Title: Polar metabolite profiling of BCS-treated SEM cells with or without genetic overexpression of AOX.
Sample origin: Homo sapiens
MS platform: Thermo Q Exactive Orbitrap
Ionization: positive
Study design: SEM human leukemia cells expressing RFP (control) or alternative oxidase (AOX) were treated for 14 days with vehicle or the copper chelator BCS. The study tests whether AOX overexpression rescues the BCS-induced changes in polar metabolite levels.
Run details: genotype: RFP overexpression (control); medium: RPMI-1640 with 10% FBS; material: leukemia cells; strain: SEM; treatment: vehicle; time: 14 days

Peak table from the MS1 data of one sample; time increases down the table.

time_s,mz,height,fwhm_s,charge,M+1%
1082,292.907,9.1e4,16,-,-
1083,897.750,6.6e5,18,1,23
1083,908.739,5.8e5,15,-,-
1083,319.902,5.7e5,25,-,-
1083,793.758,4.9e5,19,-,-
1083,758.811,4.3e5,19,-,-
1083,320.903,4.2e5,18,-,-
1083,994.695,4.1e5,22,-,-
1083,674.830,4.0e5,23,-,-
1083,697.314,3.4e5,16,-,-
1083,930.722,3.4e5,13,-,-
1083,792.287,3.2e5,16,-,-
1083,356.911,2.9e5,23,-,-
1083,686.323,2.8e5,20,-,-
1083,655.326,2.7e5,16,-,-
1083,719.297,2.6e5,22,-,-
1083,624.325,2.4e5,18,-,-
1083,75.200,2.2e5,20,-,-
1083,806.722,2.2e5,19,-,-
1083,862.802,2.2e5,20,-,-
1083,844.713,2.1e5,13,-,-
1083,659.271,2.1e5,25,-,-
1083,593.327,2.0e5,20,-,-
1083,590.852,1.9e5,16,-,-
1083,980.259,1.6e5,10,-,-
1083,273.167,1.5e5,32,-,-
1083,77.640,1.4e5,23,-,-
1083,86.974,1.4e5,13,-,-
1083,89.416,1.4e5,9,-,-
1083,79.646,1.2e5,18,-,-
1083,91.420,1.2e5,19,-,-
1085,751.765,6.8e5,16,-,-
1085,970.738,6.4e5,19,-,-
1085,554.809,6.2e5,23,-,-
1085,824.760,6.0e5,20,-,-
1085,979.758,5.4e5,18,-,-
1085,888.732,4.4e5,20,1,83
1085,972.712,4.1e5,18,-,-
1085,865.276,4.1e5,12,-,-
1085,817.713,4.0e5,13,-,-
1085,332.914,3.9e5,22,-,-
1085,795.730,3.9e5,19,-,-
1085,170.950,3.6e5,28,-,-
1085,528.853,3.2e5,15,-,-
1085,572.819,3.2e5,15,-,-
1085,477.844,3.2e5,19,-,-
1085,73.196,3.1e5,20,-,-
1085,213.145,2.9e5,26,-,-
1085,435.853,2.9e5,22,-,-
1085,542.320,2.8e5,10,-,-
1085,823.289,2.7e5,22,-,-
1085,761.285,2.6e5,16,2,98
1085,466.853,2.6e5,25,-,-
1085,635.316,2.5e5,23,-,-
1085,708.305,2.4e5,23,2,80
1085,845.266,2.4e5,20,2,84
1085,647.778,2.3e5,26,-,-
1085,712.251,2.3e5,26,-,-
1085,887.259,2.3e5,25,-,-
1085,940.245,2.3e5,13,-,-
1085,239.088,2.1e5,23,-,-
1085,991.252,1.8e5,20,-,-
1085,70.315,1.3e5,20,-,-
1085,209.972,1.2e5,31,-,-
1085,84.531,1.0e5,19,-,-
1086,572.801,6.6e5,16,-,-
1086,601.845,6.2e5,22,-,-
1086,157.083,6.0e5,31,-,-
1086,128.945,5.7e5,31,-,-
1086,784.730,4.4e5,18,-,-
1086,689.767,4.3e5,16,-,-
1086,700.760,4.2e5,15,-,-
1086,128.962,4.1e5,23,-,-
1086,128.964,3.0e5,29,-,-
1086,422.883,2.9e5,26,-,-
1086,70.753,2.8e5,20,-,-
1086,949.257,2.8e5,19,-,-
1086,677.304,2.7e5,9,-,-
1086,898.252,2.6e5,7,2,60
1086,730.289,2.5e5,18,-,-
1086,626.284,2.5e5,15,2,76
1086,438.831,2.4e5,28,-,-
1086,77.642,2.3e5,12,-,-
1086,812.297,2.3e5,18,-,-
1086,212.032,2.2e5,13,-,-
1086,722.773,2.0e5,19,-,-
1086,890.701,2.0e5,23,-,-
1086,983.703,2.0e5,13,-,-
1086,441.295,1.9e5,29,-,-
1086,781.795,1.8e5,25,-,-
1086,266.943,1.6e5,23,-,-
1086,84.970,1.6e5,19,-,-
1086,478.870,1.2e5,15,-,-
1086,85.219,1.1e5,25,-,-
1086,91.859,9.8e4,15,-,-
1087,509.848,5.1e5,23,-,-
1087,815.741,4.8e5,22,-,-
1087,762.756,4.8e5,22,-,-
1087,877.738,4.5e5,20,-,-
1087,340.901,3.8e5,22,-,-
1087,837.716,3.5e5,15,-,-
1087,633.845,3.5e5,20,-,-
1087,699.762,2.8e5,26,-,-
1087,955.677,2.8e5,28,-,-
1087,466.884,2.4e5,22,-,-
1087,668.290,2.3e5,25,-,-
1087,753.738,2.3e5,22,-,-
1087,173.078,2.2e5,31,-,-
1087,553.312,2.2e5,22,-,-
1087,657.298,2.2e5,16,-,-
1087,868.719,2.2e5,13,-,-
1087,317.914,2.0e5,22,-,-
1087,865.776,1.9e5,18,-,-
1087,82.026,1.9e5,10,-,-
1087,562.326,1.8e5,13,-,-
1087,142.966,1.8e5,18,-,-
1087,615.306,1.7e5,22,-,-
1087,425.286,1.6e5,18,-,-
1087,234.133,1.6e5,117,-,-
1087,215.125,1.5e5,29,-,-
1089,316.919,4.8e5,26,-,-
1089,919.733,4.6e5,15,-,-
1089,404.884,3.8e5,29,-,-
1089,413.264,3.7e5,25,1,29
1089,250.948,3.3e5,23,-,-
1089,842.791,3.2e5,20,-,-
1089,527.885,3.2e5,23,1,43
1089,234.076,3.1e5,23,-,-
1089,856.257,2.9e5,18,-,-
1089,302.904,2.8e5,25,-,-
1089,929.253,2.8e5,22,-,-
1089,814.270,2.5e5,18,-,-
1089,918.260,2.5e5,22,-,-
1089,992.722,2.5e5,13,-,-
1089,971.241,2.4e5,18,-,-
1089,438.877,2.4e5,16,-,-
1089,248.930,2.3e5,29,-,-
1089,876.268,2.3e5,29,-,-
1089,801.807,2.2e5,28,-,-
1089,697.815,2.1e5,19,-,-
1089,316.905,1.8e5,26,-,-
1089,462.876,1.8e5,28,-,-
1089,551.839,1.7e5,12,-,-
1089,969.771,1.6e5,18,-,-
1089,89.416,1.5e5,13,-,-
1089,844.719,1.1e5,13,-,-
1090,465.883,3.4e5,26,-,-
1090,408.867,1.7e5,25,-,-
1090,442.898,1.7e5,28,-,-
1090,933.700,1.6e5,22,-,-
1090,286.927,1.5e5,24,-,-
1090,635.817,1.0e5,9,-,-
1092,965.668,1.8e5,10,-,-
1092,261.130,1.3e5,15,-,-
1092,926.779,1.3e5,9,-,-
1093,896.278,1.8e5,7,-,-
1093,209.941,1.6e5,28,-,-
1093,88.112,1.1e5,110,-,-
1093,378.877,1.0e5,16,-,-
1095,559.851,2.0e5,26,-,-
1095,102.127,1.6e5,110,-,-
1095,750.794,1.4e5,25,-,-
1095,104.008,1.1e5,12,-,-
1095,292.907,9.8e4,18,-,-
1095,121.086,9.7e4,108,-,-
1096,128.913,4.9e5,15,-,-
1096,340.897,1.7e5,7,-,-
1096,129.102,1.2e5,114,-,-
1096,226.936,1.2e5,16,-,-
1096,186.943,1.0e5,19,-,-
1096,112.112,1.0e5,16,-,-
1098,84.963,2.7e5,7,-,-
1098,433.328,2.3e5,652,-,-
1098,90.091,1.2e5,114,-,-
1098,484.841,9.7e4,16,-,-
1098,120.055,7.1e4,107,-,-
1099,239.148,1.4e5,118,-,-
1099,149.117,1.4e5,58,-,-
1099,192.138,1.1e5,102,-,-
1099,101.059,7.4e4,105,-,-
1099,80.049,5.1e4,102,-,-
1101,136.021,1.9e5,115,-,-
1101,172.152,1.1e5,110,-,-
1101,125.071,1.0e5,110,-,-
1102,199.169,1.3e5,111,-,-
1102,309.226,8.7e4,102,-,-
1102,101.071,7.2e4,84,-,-
1102,174.204,7.1e4,99,-,-
1102,202.180,7.1e4,102,-,-
1102,250.999,5.8e4,101,-,-
1102,719.736,4.2e4,9,-,-
1104,180.963,2.3e5,24,-,-
1104,652.762,1.3e5,12,-,-
1104,206.943,5.6e4,9,-,-
1104,308.883,4.2e4,12,-,-
1104,123.080,4.0e4,7,-,-
1105,568.780,4.8e5,11,-,-
1105,502.811,4.6e5,12,-,-
1105,140.971,2.8e5,18,-,-
1105,608.774,2.0e5,12,-,-
1105,674.739,2.0e5,11,-,-
1105,608.800,1.6e5,11,-,-
1105,436.838,1.6e5,9,-,-
1105,586.818,1.4e5,12,-,-
1105,692.777,1.4e5,12,-,-
1105,564.835,1.2e5,8,-,-
1105,714.760,1.2e5,11,-,-
1105,944.720,6.9e4,8,-,-
1105,664.787,6.6e4,11,-,-
1105,175.089,6.6e4,98,-,-
1105,922.743,6.4e4,8,-,-
1105,838.756,6.3e4,6,-,-
1105,666.758,6.3e4,9,-,-
1105,452.320,5.0e4,96,-,-
1105,136.075,4.0e4,98,-,-
1107,334.872,6.6e5,11,-,-
1107,418.854,4.1e5,12,-,-
1107,440.836,3.6e5,11,-,-
1107,524.819,2.3e5,11,-,-
1107,502.837,2.3e5,9,-,-
1107,330.875,2.2e5,12,-,-
1107,630.779,1.6e5,11,-,-
1107,546.802,1.6e5,11,-,-
1107,670.799,1.5e5,11,-,-
1107,542.856,1.2e5,11,-,-
1107,396.871,1.1e5,9,-,-
1107,648.816,1.0e5,9,-,-
1107,150.026,9.0e4,101,-,-
1107,820.726,8.8e4,8,-,-
1107,736.743,8.7e4,9,-,-
1107,780.704,8.6e4,9,-,-
1107,860.740,8.3e4,6,-,-
1107,798.740,8.0e4,8,-,-
1107,842.701,7.5e4,7,-,-
1107,714.733,7.0e4,10,-,-
1107,758.720,5.3e4,8,-,-
1107,116.070,4.6e4,96,-,-
1108,224.912,4.8e5,12,-,-
1108,312.891,3.2e5,11,-,-
1108,480.854,2.3e5,12,-,-
1108,536.164,9.1e4,101,1,46
1108,144.932,8.7e4,9,-,-
1108,398.844,8.6e4,8,-,-
1108,336.870,5.3e4,11,-,-
1108,211.096,5.3e4,93,-,-
1108,141.091,4.8e4,96,-,-
1108,181.122,4.5e4,93,-,-
1108,327.076,4.3e4,50,-,-
1110,412.820,5.3e5,11,-,-
1110,478.792,3.6e5,9,-,-
1110,518.785,2.1e5,9,-,-
1110,584.755,2.0e5,8,-,-
1110,434.828,1.9e5,9,-,-
1110,268.901,1.9e5,12,-,-
1110,228.909,1.5e5,14,-,-
1110,194.117,1.2e5,104,-,-
1110,690.713,1.1e5,6,-,-
1110,646.753,1.0e5,9,-,-
1110,624.745,1.0e5,8,-,-
1110,562.772,9.4e4,8,-,-
1110,540.794,8.6e4,9,-,-
1110,668.737,8.5e4,6,-,-
1110,624.771,7.6e4,8,-,-
1110,686.770,7.5e4,8,-,-
1110,580.809,7.2e4,8,-,-
1110,558.826,6.8e4,20,-,-
1110,708.750,6.0e4,6,-,-
1110,480.790,5.1e4,11,-,-
1110,640.719,4.3e4,8,-,-
1111,350.846,2.9e5,11,-,-
1111,144.921,1.5e5,11,-,-
1111,456.810,1.5e5,11,-,-
1111,600.730,1.4e5,8,-,-
1111,534.760,1.3e5,8,-,-
1111,328.864,1.2e5,11,-,-
1111,374.825,1.2e5,9,-,-
1111,496.829,1.1e5,11,-,-
1111,518.811,8.5e4,9,-,-
1111,662.728,7.7e4,8,-,-
1111,578.747,7.2e4,8,-,-
1111,414.818,6.7e4,11,-,-
1111,702.743,6.3e4,6,-,-
1111,296.130,5.9e4,99,-,-
1111,496.765,5.7e4,6,-,-
1111,684.706,4.8e4,8,-,-
1111,640.745,4.8e4,8,-,-
1111,187.180,4.6e4,101,-,-
1113,428.793,2.7e5,11,-,-
1113,494.766,2.2e5,9,-,-
1113,313.142,1.2e5,105,-,-
1113,240.885,1.1e5,11,-,-
1113,414.004,1.1e5,101,-,-
1113,244.883,1.0e5,15,-,-
1113,472.784,9.1e4,8,-,-
1113,196.937,7.2e4,11,-,-
1113,412.846,6.9e4,11,-,-
1113,430.792,6.8e4,8,-,-
1113,556.764,6.8e4,6,-,-
1113,284.875,5.4e4,9,-,-
1113,594.721,5.1e4,11,-,-
1113,722.664,4.9e4,6,-,-
1113,596.784,4.9e4,12,-,-
1113,718.718,4.7e4,6,-,-
1114,388.802,4.1e5,9,-,-
1114,202.892,2.3e5,14,-,-
1114,510.740,1.7e5,9,-,-
1114,324.828,1.5e5,14,-,-
1114,250.050,1.5e5,37,-,-
1114,450.802,1.2e5,9,-,-
1114,160.895,9.9e4,15,-,-
1114,390.799,9.4e4,15,-,-
1114,512.803,8.8e4,9,-,-
1114,632.674,8.2e4,8,-,-
1114,616.700,7.3e4,12,-,-
1114,164.897,6.8e4,18,-,-
1114,550.734,6.8e4,11,-,-
1114,156.945,6.5e4,28,-,-
1114,218.110,6.4e4,101,-,-
1114,656.719,5.7e4,11,-,-
1114,534.784,5.5e4,12,-,-
1114,634.737,5.4e4,11,-,-
1114,280.161,5.1e4,95,-,-
1114,574.801,5.0e4,11,-,-
1114,572.738,5.0e4,11,-,-
1114,566.704,4.9e4,9,-,-
1114,512.738,4.8e4,9,-,-
1114,694.673,4.4e4,6,-,-
1116,404.775,2.5e5,14,-,-
1116,366.819,2.0e5,14,-,-
1116,444.768,1.9e5,12,-,-
1116,80.953,1.7e5,20,-,-
1116,526.714,1.4e5,12,-,-
1116,344.838,1.0e5,14,-,-
1116,488.758,9.1e4,12,-,-
1116,428.818,8.5e4,11,-,-
1116,406.773,6.7e4,14,-,-
1116,446.766,6.3e4,14,-,-
1116,610.692,5.8e4,9,-,-
1116,368.817,5.2e4,8,-,-
1116,612.754,4.9e4,11,-,-
1116,550.759,4.6e4,14,-,-
1116,734.693,4.1e4,9,-,-
1117,338.804,4.2e5,17,-,-
1117,218.865,1.7e5,19,-,-
1117,340.802,1.4e5,15,-,-
1117,160.894,9.6e4,17,-,-
1117,528.777,8.6e4,14,-,-
1117,590.776,6.0e4,15,-,-
1117,504.733,5.8e4,25,-,-
1117,566.730,5.7e4,12,-,-
1117,429.237,5.4e4,29,-,-
1117,136.105,5.0e4,98,-,-
1117,750.662,4.7e4,9,-,-
1117,688.664,4.4e4,8,-,-
1117,528.713,4.3e4,11,-,-
1117,588.713,4.1e4,8,-,-
1119,382.793,2.1e5,15,-,-
1119,260.857,2.0e5,17,-,-
1119,420.749,1.7e5,26,-,-
1119,173.080,1.2e5,101,-,-
1119,542.689,9.7e4,25,-,-
1119,460.742,9.7e4,17,-,-
1119,466.776,9.1e4,15,-,-
1119,193.143,8.6e4,104,-,-
1119,476.716,7.1e4,25,-,-
1119,582.705,6.6e4,25,-,-
1119,520.707,6.4e4,23,-,-
1119,422.747,5.8e4,25,-,-
1119,384.791,5.4e4,17,-,-
1119,606.750,5.3e4,28,-,-
1119,153.091,5.1e4,98,-,-
1119,648.649,4.7e4,17,-,-
1119,666.686,4.6e4,12,-,-
1119,766.636,4.1e4,25,-,-
1120,300.810,2.7e5,20,-,-
1120,360.812,1.1e5,17,-,-
1120,138.919,1.0e5,22,-,-
1120,460.768,8.1e4,25,-,-
1120,444.793,7.9e4,17,-,-
1120,482.750,7.4e4,26,-,-
1120,628.729,5.9e4,15,-,-
1120,160.907,5.5e4,17,-,-
1120,212.911,4.1e4,19,-,-
1122,372.827,4.1e5,6,-,-
1122,168.946,3.3e5,8,-,-
1122,412.820,2.1e5,6,-,-
1122,308.855,1.2e5,6,-,-
1122,544.752,8.1e4,20,-,-
1122,262.855,4.9e4,14,-,-
1123,96.927,5.5e5,22,-,-
1123,232.841,2.7e5,19,-,-
1123,398.767,1.5e5,23,-,-
1123,356.776,9.1e4,23,-,-
1123,278.828,7.5e4,19,-,-
1123,176.867,6.4e4,14,-,-
1123,400.765,5.4e4,20,-,-
1123,138.091,4.1e4,96,-,-
1125,129.138,4.1e5,281,-,-
1125,354.778,2.6e5,25,-,-
1125,276.830,2.0e5,19,-,-
